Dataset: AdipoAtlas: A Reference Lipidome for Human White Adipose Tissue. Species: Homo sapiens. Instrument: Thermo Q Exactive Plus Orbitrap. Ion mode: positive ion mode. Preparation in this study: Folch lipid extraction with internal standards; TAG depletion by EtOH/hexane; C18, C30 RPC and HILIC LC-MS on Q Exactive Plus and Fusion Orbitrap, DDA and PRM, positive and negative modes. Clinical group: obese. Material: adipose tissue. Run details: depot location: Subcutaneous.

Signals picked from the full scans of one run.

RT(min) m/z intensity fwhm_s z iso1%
0.04 231.116 4.1e6 9 1 23
0.05 259.147 4.7e6 2 - -
0.05 236.071 4.3e6 4 - -
0.09 157.975 1.9e7 3 - -
0.16 157.975 2.1e7 7 - -
0.16 159.970 8.6e6 11 1 4
0.25 159.970 7.9e6 7 - -
0.25 158.012 5.0e6 25 - -
0.33 175.985 5.4e6 18 - -
0.38 199.001 4.1e7 32 1 6
0.38 198.185 4.6e6 11 - -
0.38 199.999 4.1e6 24 1 7
0.41 157.975 1.9e7 2 - -
0.42 159.970 7.8e6 12 - -
0.44 181.028 4.4e6 19 - -
0.51 229.010 8.4e6 6 1 8
0.57 157.975 1.2e7 5 - -
0.58 846.755 6.8e6 5 1 59
0.58 577.519 4.1e6 5 1 41
0.59 872.770 7.8e6 5 1 53
0.59 680.480 5.7e6 4 1 43
0.59 636.557 5.7e6 4 1 43
0.59 428.389 3.7e6 4 1 31
0.60 446.399 2.5e8 3 1 31
0.60 429.373 2.0e8 4 1 30
0.60 420.332 1.4e7 3 1 25
0.60 431.352 7.5e6 3 1 27
0.60 427.357 7.3e6 4 1 25
0.60 638.572 6.0e6 4 1 46
0.60 440.353 5.1e6 3 1 41
0.60 530.457 4.0e6 4 1 37
0.61 382.368 8.9e7 3 1 25
0.61 279.159 6.2e7 3 1 16
0.61 338.342 4.4e7 4 1 23
0.61 267.172 3.6e7 3 1 12
0.61 484.473 2.1e7 3 1 35
0.61 205.086 1.7e7 5 1 14
0.61 234.185 1.4e7 3 1 9
0.61 663.454 1.3e7 4 1 43
0.61 848.771 1.3e7 5 1 64
0.61 610.541 1.3e7 4 1 41
0.61 294.207 1.0e7 2 1 18
0.61 391.284 1.0e7 3 1 24
0.61 612.557 1.0e7 4 1 41
0.61 445.368 9.9e6 5 1 23
0.61 462.394 8.4e6 3 1 34
0.61 211.110 8.3e6 4 - -
0.61 444.384 7.0e6 3 1 29
0.61 641.582 5.4e6 4 1 43
0.61 584.525 5.2e6 4 1 41
0.61 538.520 4.6e6 3 1 39
0.61 419.352 4.3e6 3 1 30
0.61 385.346 4.2e6 5 1 28
0.61 350.327 4.0e6 3 - -
0.61 301.141 4.0e6 3 1 19
0.61 430.244 3.9e6 3 1 23
0.61 309.206 3.6e6 3 1 16
0.62 415.212 3.1e7 4 1 26
0.62 432.238 2.6e7 4 1 26
0.62 428.410 2.6e7 3 1 28
0.62 444.405 2.4e7 3 1 28
0.62 876.802 1.8e7 5 1 61
0.62 874.786 1.6e7 5 1 70
0.62 482.457 1.5e7 3 1 32
0.62 286.144 1.4e7 12 1 19
0.62 171.138 1.3e7 12 1 9
0.62 556.530 1.1e7 3 1 33
0.62 464.446 7.7e6 3 1 32
0.62 644.510 7.4e6 3 1 44
0.62 860.604 7.3e6 4 1 65
0.62 820.739 6.6e6 5 1 51
0.62 568.530 5.9e6 3 1 37
0.62 900.802 5.8e6 6 1 62
0.62 902.818 5.7e6 5 1 69
0.62 822.755 5.2e6 5 1 69
0.62 550.520 4.9e6 3 1 46
0.62 299.121 4.8e6 4 1 19
0.62 460.269 4.5e6 3 1 24
0.62 312.160 3.6e6 4 1 24
0.63 181.029 6.3e6 4 - -
0.63 165.048 5.2e6 5 1 12
0.64 568.428 7.8e6 5 1 45
0.64 566.412 4.6e6 5 1 40
0.64 599.391 4.5e6 4 1 40
0.65 485.359 3.5e6 4 1 25
0.69 235.181 3.4e8 7 - -
0.70 369.352 1.7e7 5 1 27
0.70 487.324 4.6e6 3 - -
0.70 473.265 4.0e6 3 - -
0.72 236.184 1.0e8 6 1 6
0.72 205.080 7.1e7 8 1 12
0.72 294.228 2.1e7 10 1 14
0.72 277.201 2.0e7 10 1 14
0.72 380.337 5.1e6 5 1 26
0.72 299.183 5.0e6 8 1 15
0.72 394.353 4.7e6 7 - -
0.72 235.176 4.6e6 4 - -
0.72 430.381 3.9e6 5 - -
0.73 235.174 3.7e6 5 - -
0.75 207.159 6.6e7 6 1 11
0.75 224.186 2.1e7 6 1 11
0.75 236.178 3.9e6 8 - -
0.75 179.064 3.5e6 6 - -
0.76 229.141 8.7e6 6 1 11
0.76 438.343 4.3e6 5 - -
0.76 424.363 8.2e6 3 1 26
0.76 438.379 7.2e6 4 1 25
0.77 316.212 2.5e7 8 1 18
0.77 228.196 2.4e7 6 1 12
0.77 444.405 1.6e7 5 1 25
0.77 468.390 1.1e7 3 1 24
0.77 173.108 1.0e7 4 1 13
0.77 502.374 1.0e7 4 1 26
0.77 484.473 8.4e6 5 - -
0.77 482.369 7.2e6 4 1 24
0.77 370.188 7.1e6 4 1 22
0.77 275.212 6.8e6 6 1 15
0.77 556.530 4.8e6 5 1 39
0.77 214.180 3.9e6 6 1 15
0.77 410.348 3.6e6 4 1 23
0.78 312.290 4.5e7 3 1 19
0.78 172.072 2.3e7 4 1 6
0.78 298.274 1.8e7 4 1 21
0.78 546.400 1.4e7 6 1 31
0.78 157.975 1.1e7 9 - -
0.78 216.113 1.1e7 5 1 14
0.78 482.405 1.1e7 3 1 27
0.78 312.202 8.8e6 4 1 15
0.78 526.395 7.0e6 3 1 33
0.78 251.185 5.8e6 6 1 13
0.78 454.374 5.1e6 3 1 29
0.78 159.970 4.7e6 7 - -
0.78 310.274 4.0e6 3 1 22
0.78 223.118 3.9e6 6 - -
0.78 330.300 3.6e6 6 1 20
0.80 369.352 9.3e6 3 - -
0.84 195.123 1.2e8 8 - -
0.84 217.105 4.7e7 6 1 8
0.84 300.290 3.7e7 6 1 18
0.84 151.097 3.7e7 9 1 7
0.84 590.427 3.3e7 3 1 33
0.84 644.510 2.0e7 6 1 38
0.84 173.079 1.7e7 7 1 6
0.84 595.382 1.5e7 2 - -
0.84 512.416 1.4e7 3 1 26
0.84 570.458 1.4e7 2 1 34
0.84 526.432 1.4e7 4 1 28
0.84 556.442 1.4e7 2 1 29
0.84 570.422 1.1e7 3 1 30
0.84 614.448 1.0e7 2 1 31
0.84 200.997 1.0e7 14 - -
0.84 361.183 9.7e6 2 - -
0.84 356.228 9.6e6 4 1 15
0.84 204.113 7.5e6 3 1 12
0.84 348.210 7.5e6 2 1 18
0.84 168.123 7.3e6 9 - -
0.84 498.400 7.3e6 3 1 24
0.84 212.149 7.3e6 8 - -
0.84 484.385 6.5e6 3 1 28
0.84 542.427 6.4e6 2 1 33
0.84 240.181 6.1e6 6 - -
0.84 282.279 5.0e6 6 - -
0.84 528.411 4.7e6 2 1 16
0.84 209.138 4.4e6 6 - -
0.84 299.183 4.4e6 2 - -
0.84 346.223 4.2e6 7 1 18
0.84 460.269 4.0e6 2 1 42
0.84 159.124 4.0e6 6 - -
0.84 211.012 3.8e6 11 - -
0.84 540.447 3.6e6 3 - -
0.84 233.079 3.5e6 4 - -
0.84 642.479 3.5e6 3 1 40
0.88 634.453 1.4e7 5 1 39
0.89 163.098 5.3e6 6 - -
0.89 218.129 1.8e7 7 1 13
0.90 326.086 8.9e7 5 1 19
0.90 196.126 1.0e7 8 1 4
0.90 372.223 7.2e6 5 1 17
0.90 658.474 5.5e6 5 1 34
0.90 614.484 5.2e6 5 1 36
0.90 600.468 4.9e6 5 1 32
0.91 232.108 4.6e6 5 1 13
0.93 358.187 1.8e7 5 - -
0.93 678.479 7.0e6 7 1 39
0.95 163.098 5.4e6 3 - -
0.98 239.149 7.4e7 6 1 11
0.98 256.176 3.2e7 6 1 10
0.98 261.131 1.3e7 7 1 11
0.98 200.997 1.0e7 18 - -
0.98 702.500 4.3e6 5 1 36
0.98 722.505 4.2e6 6 1 43
0.99 214.090 3.9e7 13 - -
1.01 416.249 3.7e6 6 1 19
1.08 305.157 1.7e7 2 1 12
1.08 759.588 4.7e6 7 1 38
1.08 746.526 3.8e6 7 1 43
1.08 321.131 3.5e6 2 - -
1.09 300.202 5.5e7 8 1 13
1.09 283.175 2.4e7 4 1 12
1.09 246.124 6.9e6 8 1 15
